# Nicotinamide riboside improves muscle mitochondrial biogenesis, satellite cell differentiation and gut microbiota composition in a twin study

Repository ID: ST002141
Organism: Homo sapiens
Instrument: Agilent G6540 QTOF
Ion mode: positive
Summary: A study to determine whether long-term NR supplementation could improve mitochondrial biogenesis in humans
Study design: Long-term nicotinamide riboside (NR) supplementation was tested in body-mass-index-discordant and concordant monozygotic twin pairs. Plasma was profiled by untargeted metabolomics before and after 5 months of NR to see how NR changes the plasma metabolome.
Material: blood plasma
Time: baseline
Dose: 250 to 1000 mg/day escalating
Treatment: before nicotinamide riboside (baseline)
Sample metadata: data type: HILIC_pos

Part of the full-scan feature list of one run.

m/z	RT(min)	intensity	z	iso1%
167.153	0.10	3.8e2	-	-
394.164	0.10	3.7e2	-	-
396.331	0.11	5.2e2	-	-
396.355	0.13	5.1e2	-	-
197.128	0.13	4.2e2	-	-
364.138	0.13	4.1e2	-	-
213.198	0.14	4.3e2	-	-
294.255	0.14	4.0e2	-	-
365.341	0.15	5.5e2	-	-
124.039	0.15	5.1e2	-	-
256.174	0.15	5.1e2	-	-
156.112	0.16	8.0e2	-	-
170.126	0.16	6.6e2	-	-
210.160	0.16	6.1e2	-	-
344.227	0.16	5.2e2	-	-
127.086	0.17	7.0e2	-	-
372.272	0.17	6.9e2	-	-
251.156	0.17	6.7e2	-	-
131.162	0.17	4.8e2	-	-
251.183	0.17	4.5e2	-	-
676.677	0.17	3.7e2	-	-
200.168	0.18	5.7e2	-	-
153.138	0.18	5.2e2	-	-
472.374	0.18	4.3e2	-	-
337.324	0.19	6.5e2	-	-
356.076	0.19	6.2e2	-	-
228.158	0.19	6.0e2	-	-
178.124	0.19	5.1e2	-	-
422.350	0.19	5.0e2	-	-
196.147	0.19	4.5e2	-	-
144.138	0.19	4.3e2	-	-
311.314	0.20	1.5e3	-	-
213.195	0.20	5.6e2	-	-
245.196	0.20	4.7e2	-	-
244.142	0.20	4.3e2	-	-
484.404	0.21	6.4e2	-	-
462.318	0.21	4.0e2	-	-
294.205	0.21	4.0e2	-	-
364.143	0.21	3.9e2	-	-
255.210	0.22	3.9e2	-	-
702.534	0.23	6.8e2	-	-
226.179	0.24	1.2e3	-	-
645.496	0.24	5.4e2	-	-
688.519	0.24	5.4e2	-	-
115.086	0.24	4.5e2	-	-
410.349	0.24	3.9e2	-	-
213.142	0.25	6.7e2	-	-
154.094	0.25	4.7e2	-	-
218.075	0.25	4.4e2	-	-
352.327	0.25	4.2e2	-	-
223.988	0.26	6.5e2	-	-
172.170	0.26	6.3e2	-	-
230.174	0.26	4.9e2	-	-
453.343	0.26	4.4e2	-	-
267.226	0.26	4.3e2	-	-
208.169	0.26	4.2e2	-	-
470.392	0.26	4.2e2	-	-
382.375	0.26	3.9e2	-	-
325.203	0.26	3.7e2	-	-
454.377	0.27	7.1e2	-	-
168.125	0.27	5.5e2	-	-
466.372	0.27	4.7e2	-	-
107.070	0.27	3.8e2	-	-
133.076	0.27	3.8e2	-	-
126.110	0.28	5.8e2	-	-
498.398	0.28	5.8e2	-	-
169.131	0.28	4.3e2	-	-
364.141	0.29	6.1e2	-	-
131.080	0.29	5.3e2	-	-
279.163	0.29	4.9e2	-	-
138.055	0.29	3.7e2	-	-
199.127	0.31	9.2e2	-	-
229.200	0.31	7.7e2	-	-
209.162	0.31	7.2e2	-	-
272.234	0.31	5.8e2	-	-
422.356	0.31	5.4e2	-	-
164.143	0.31	4.9e2	-	-
225.195	0.31	4.8e2	-	-
240.199	0.32	6.7e2	-	-
245.193	0.32	4.7e2	-	-
369.347	0.32	4.5e2	-	-
422.347	0.34	6.6e2	-	-
142.123	0.34	6.1e2	-	-
279.157	0.34	5.4e2	-	-
257.223	0.34	5.2e2	-	-
462.319	0.34	5.0e2	-	-
170.128	0.34	4.7e2	-	-
149.023	0.34	4.3e2	-	-
344.225	0.34	4.1e2	-	-
542.426	0.35	4.4e2	-	-
429.336	0.35	4.4e2	-	-
732.539	0.35	3.8e2	-	-
79.989	0.36	8.0e2	-	-
365.345	0.36	6.5e2	-	-
325.199	0.36	5.7e2	-	-
155.070	0.36	4.4e2	-	-
407.337	0.36	4.3e2	-	-
92.933	0.36	4.3e2	-	-
689.522	0.36	3.8e2	-	-
199.130	0.37	1.2e3	-	-
122.054	0.37	8.8e2	-	-
210.160	0.37	6.8e2	-	-
157.169	0.37	5.1e2	-	-
167.117	0.37	5.1e2	-	-
272.229	0.38	4.1e2	-	-
358.092	0.39	7.9e2	-	-
462.324	0.39	4.3e2	-	-
228.229	0.40	4.8e2	-	-
454.372	0.40	4.6e2	-	-
223.216	0.41	6.0e2	-	-
181.169	0.41	4.3e2	-	-
410.348	0.42	4.4e2	-	-
347.225	0.43	2.1e3	-	-
501.396	0.43	2.0e3	-	-
529.426	0.43	1.8e3	-	-
899.788	0.44	1.5e3	-	-
574.337	0.45	2.1e3	-	-
602.331	0.45	1.9e3	-	-
385.348	0.45	1.6e3	-	-
300.204	0.45	1.4e3	-	-
315.252	0.46	2.1e3	-	-
209.155	0.46	2.1e3	-	-
620.343	0.46	1.8e3	-	-
573.332	0.47	2.1e3	-	-
225.187	0.47	2.1e3	-	-
541.450	0.47	1.8e3	-	-
368.245	0.47	1.7e3	-	-
330.264	0.47	1.6e3	-	-
213.148	0.47	1.5e3	-	-
440.379	0.47	1.0e3	-	-
418.233	0.48	2.1e3	-	-
293.211	0.48	1.4e3	-	-
616.468	0.48	1.3e3	-	-
117.091	0.48	1.2e3	-	-
465.357	0.48	1.1e3	-	-
644.493	0.49	2.0e3	-	-
351.219	0.49	1.6e3	-	-
335.221	0.49	1.5e3	-	-
542.428	0.49	1.4e3	-	-
680.346	0.49	1.2e3	-	-
688.520	0.49	1.0e3	-	-
563.214	0.50	1.1e3	-	-
882.433	0.51	1.6e3	-	-
566.280	0.51	1.3e3	-	-
373.201	0.51	1.1e3	-	-
282.280	0.51	9.9e2	-	-
753.377	0.51	8.8e2	-	-
666.332	0.52	2.1e3	1	52
768.397	0.52	1.4e3	1	42
638.336	0.52	1.4e3	-	-
940.472	0.52	1.3e3	1	54
708.344	0.52	1.2e3	-	-
710.359	0.52	1.1e3	-	-
199.128	0.52	1.1e3	-	-
1068.521	0.52	7.1e2	-	-
924.444	0.52	6.8e2	-	-
212.144	0.53	2.1e3	-	-
357.206	0.53	1.9e3	-	-
227.173	0.53	1.8e3	-	-
433.330	0.53	1.6e3	-	-
153.129	0.53	1.6e3	-	-
840.420	0.53	1.5e3	-	-
494.260	0.53	1.4e3	-	-
838.409	0.53	1.3e3	1	55
754.380	0.53	1.3e3	-	-
1070.536	0.53	1.2e3	-	-
766.384	0.53	1.1e3	-	-
1056.522	0.53	1.0e3	-	-
224.126	0.53	9.1e2	-	-
678.332	0.53	8.7e2	-	-
122.054	0.53	8.2e2	-	-
1186.587	0.53	6.4e2	-	-
582.275	0.54	2.2e3	-	-
898.461	0.54	1.9e3	-	-
796.396	0.54	1.8e3	1	49
1012.500	0.54	1.6e3	1	41
884.444	0.54	1.5e3	1	43
447.310	0.54	1.4e3	-	-
559.275	0.54	1.4e3	-	-
364.308	0.54	1.3e3	-	-
968.468	0.54	1.1e3	-	-
1026.511	0.54	1.0e3	-	-
691.352	0.54	1.0e3	-	-
896.446	0.54	8.7e2	-	-
193.143	0.55	2.0e3	-	-
370.067	0.55	1.9e3	-	-
599.251	0.55	1.8e3	-	-
1028.525	0.55	1.7e3	-	-
926.460	0.55	1.5e3	-	-
489.234	0.55	1.4e3	-	-
970.483	0.55	1.4e3	-	-
128.107	0.55	1.3e3	-	-
826.410	0.55	1.1e3	-	-
712.344	0.55	1.1e3	-	-
256.263	0.55	7.3e2	-	-
1330.659	0.55	7.2e2	-	-
825.411	0.55	5.9e2	-	-
148.112	0.56	1.3e3	-	-
1158.584	0.56	1.2e3	1	66
59.060	0.56	1.2e3	-	-
256.188	0.56	1.0e3	-	-
1057.522	0.56	9.5e2	-	-
565.567	0.56	8.3e2	-	-
1100.544	0.56	7.6e2	1	90
1142.557	0.56	6.0e2	-	-
1272.625	0.56	5.9e2	-	-
870.434	0.56	5.8e2	-	-
123.098	0.57	1.5e3	-	-
530.281	0.57	1.2e3	-	-
319.129	0.57	1.1e3	-	-
214.254	0.57	1.0e3	-	-
372.347	0.57	8.1e2	-	-
326.183	0.57	6.3e2	-	-
842.420	0.58	9.0e2	-	-
129.103	0.58	8.7e2	-	-
242.223	0.58	8.1e2	-	-
176.144	0.58	6.4e2	-	-
164.144	0.58	5.4e2	-	-
451.426	0.59	1.4e3	-	-
266.222	0.59	1.3e3	-	-
378.328	0.59	8.4e2	-	-
869.436	0.59	7.9e2	-	-
195.185	0.59	5.9e2	-	-
582.248	0.60	2.1e3	-	-
155.117	0.60	9.6e2	-	-
340.198	0.60	8.6e2	-	-
181.100	0.60	7.3e2	-	-
188.128	0.60	4.6e2	-	-
226.159	0.61	2.0e3	-	-
278.191	0.61	1.9e3	-	-
331.129	0.61	1.9e3	-	-
140.107	0.61	1.9e3	-	-
395.357	0.61	1.6e3	-	-
162.128	0.61	1.2e3	-	-
137.071	0.61	6.9e2	-	-
529.207	0.61	3.7e2	-	-
503.321	0.62	2.1e3	-	-
402.358	0.62	2.0e3	-	-
204.133	0.62	1.2e3	-	-
391.284	0.62	1.1e3	-	-
180.175	0.62	8.0e2	-	-
168.121	0.62	7.9e2	-	-
195.148	0.62	7.6e2	-	-
672.522	0.62	5.4e2	-	-
453.344	0.62	3.7e2	-	-
647.233	0.63	1.7e3	-	-
181.133	0.63	1.2e3	-	-
170.118	0.63	1.1e3	-	-
182.189	0.63	9.2e2	-	-
182.154	0.63	8.4e2	-	-
251.183	0.63	7.5e2	-	-
136.050	0.63	5.6e2	-	-
198.185	0.63	5.0e2	-	-
540.494	0.64	1.8e3	-	-
322.286	0.64	1.1e3	-	-
316.321	0.64	9.7e2	-	-
900.682	0.65	2.1e3	-	-
599.248	0.65	1.9e3	-	-
226.216	0.65	1.6e3	-	-
902.698	0.65	1.6e3	1	61
709.283	0.65	9.5e2	-	-
243.132	0.65	5.5e2	-	-
234.221	0.65	4.0e2	-	-
166.063	0.69	1.1e3	-	-
322.180	0.70	1.8e3	-	-
126.091	0.71	2.1e3	-	-
344.228	0.71	1.7e3	-	-
850.591	0.71	1.3e3	1	50
283.175	0.71	7.8e2	-	-
1583.150	0.72	1.8e3	-	-
239.149	0.72	1.0e3	-	-
1498.105	0.72	5.8e2	-	-
860.600	0.73	2.0e3	1	37
1393.845	0.73	1.9e3	-	-
196.170	0.73	1.0e3	-	-
649.247	0.73	6.3e2	-	-
464.386	0.74	1.8e3	-	-
540.447	0.74	1.8e3	-	-
848.562	0.74	1.7e3	1	51
866.590	0.74	1.5e3	-	-
837.547	0.74	9.6e2	-	-
1575.134	0.74	8.9e2	-	-
1599.142	0.74	7.2e2	-	-
1522.089	0.75	1.5e3	1	100
702.533	0.75	1.2e3	-	-
844.529	0.75	1.2e3	-	-
1528.127	0.75	1.2e3	-	-
206.139	0.75	1.0e3	-	-
333.300	0.75	9.8e2	-	-
1502.114	0.75	7.8e2	-	-
874.575	0.76	1.2e3	-	-
331.093	0.76	1.2e3	-	-
213.099	0.76	8.7e2	-	-
282.279	0.76	8.6e2	-	-
409.371	0.76	7.7e2	-	-
845.605	0.76	6.8e2	-	-
1499.091	0.76	6.4e2	1	114
300.290	0.77	1.4e3	-	-
676.456	0.77	1.4e3	-	-
1504.122	0.77	6.0e2	-	-
532.439	0.78	1.5e3	-	-
336.322	0.78	1.2e3	-	-
150.128	0.78	9.5e2	-	-
847.550	0.78	9.0e2	-	-
412.305	0.78	8.8e2	-	-
170.154	0.78	7.2e2	-	-
164.074	0.78	6.1e2	-	-
862.545	0.78	5.9e2	-	-
880.567	0.78	5.4e2	-	-
818.519	0.78	4.7e2	-	-
852.539	0.79	1.1e3	-	-
658.509	0.79	1.0e3	-	-
882.576	0.79	1.0e3	-	-
154.159	0.79	8.9e2	-	-
565.566	0.79	6.8e2	-	-
845.534	0.79	6.7e2	-	-
850.568	0.79	5.9e2	-	-
441.789	0.80	1.6e3	2	54
332.262	0.80	1.3e3	-	-
688.454	0.80	1.1e3	-	-
381.340	0.80	7.4e2	-	-
674.440	0.80	6.0e2	-	-
428.378	0.80	6.0e2	-	-
351.329	0.80	5.9e2	-	-
364.249	0.81	6.1e2	-	-
154.123	0.81	5.1e2	-	-
636.423	0.82	1.2e3	-	-
243.288	0.82	1.1e3	-	-
340.349	0.82	9.5e2	-	-
285.297	0.82	7.9e2	-	-
616.253	0.82	6.9e2	-	-
372.346	0.82	4.7e2	-	-
199.183	0.82	4.3e2	-	-
386.290	0.83	1.7e3	-	-
146.060	0.83	1.6e3	-	-
86.060	0.83	1.5e3	-	-
377.326	0.83	1.3e3	-	-
58.064	0.83	8.8e2	-	-
131.163	0.83	6.4e2	-	-
440.380	0.83	6.1e2	-	-
234.222	0.83	6.0e2	-	-
207.077	0.84	2.0e3	-	-
490.352	0.84	1.9e3	1	37
132.102	0.84	1.8e3	-	-
308.294	0.84	1.7e3	-	-
212.144	0.84	1.7e3	-	-
633.256	0.84	1.5e3	1	40
682.362	0.84	1.0e3	1	40
128.071	0.84	9.1e2	-	-
203.064	0.84	7.6e2	-	-
182.154	0.84	4.9e2	-	-
537.535	0.85	1.2e3	1	48
262.253	0.85	5.3e2	-	-
172.134	0.86	1.8e3	-	-
746.582	0.86	1.7e3	-	-
105.954	0.86	1.5e3	-	-
384.273	0.86	6.9e2	-	-
717.531	0.86	6.4e2	-	-
322.286	0.86	6.2e2	-	-
257.223	0.86	6.0e2	-	-
200.165	0.86	5.2e2	-	-
365.346	0.86	4.3e2	-	-
208.170	0.86	4.2e2	-	-
864.564	0.86	4.1e2	-	-
116.071	0.87	2.1e3	-	-
304.232	0.87	1.8e3	-	-
138.092	0.87	1.8e3	-	-
444.367	0.87	1.5e3	-	-
1358.826	0.87	9.7e2	1	66
378.325	0.87	8.0e2	-	-
702.536	0.87	6.4e2	-	-
195.185	0.87	6.2e2	-	-
1382.823	0.87	5.6e2	-	-
599.248	0.87	5.5e2	-	-
678.467	0.87	5.2e2	-	-
90.935	0.87	5.0e2	-	-
213.195	0.87	4.5e2	-	-
795.534	0.87	4.0e2	-	-
227.174	0.89	1.6e3	-	-
299.139	0.89	1.5e3	-	-
336.320	0.89	1.3e3	-	-
428.337	0.89	1.2e3	-	-
102.091	0.89	1.1e3	-	-
145.985	0.89	8.2e2	-	-
600.256	0.89	7.8e2	-	-
484.410	0.89	5.2e2	-	-
149.023	0.89	3.7e2	-	-
96.044	0.90	1.6e3	-	-
435.234	0.90	1.4e3	-	-
243.133	0.90	9.6e2	-	-
162.127	0.90	8.2e2	-	-
372.273	0.90	6.1e2	-	-
170.128	0.90	5.3e2	-	-
272.232	0.90	5.1e2	-	-
464.335	0.90	4.0e2	-	-
608.393	0.90	3.9e2	-	-
244.191	0.91	2.0e3	-	-
886.544	0.91	6.3e2	-	-
251.155	0.91	5.0e2	-	-
868.533	0.91	4.9e2	-	-
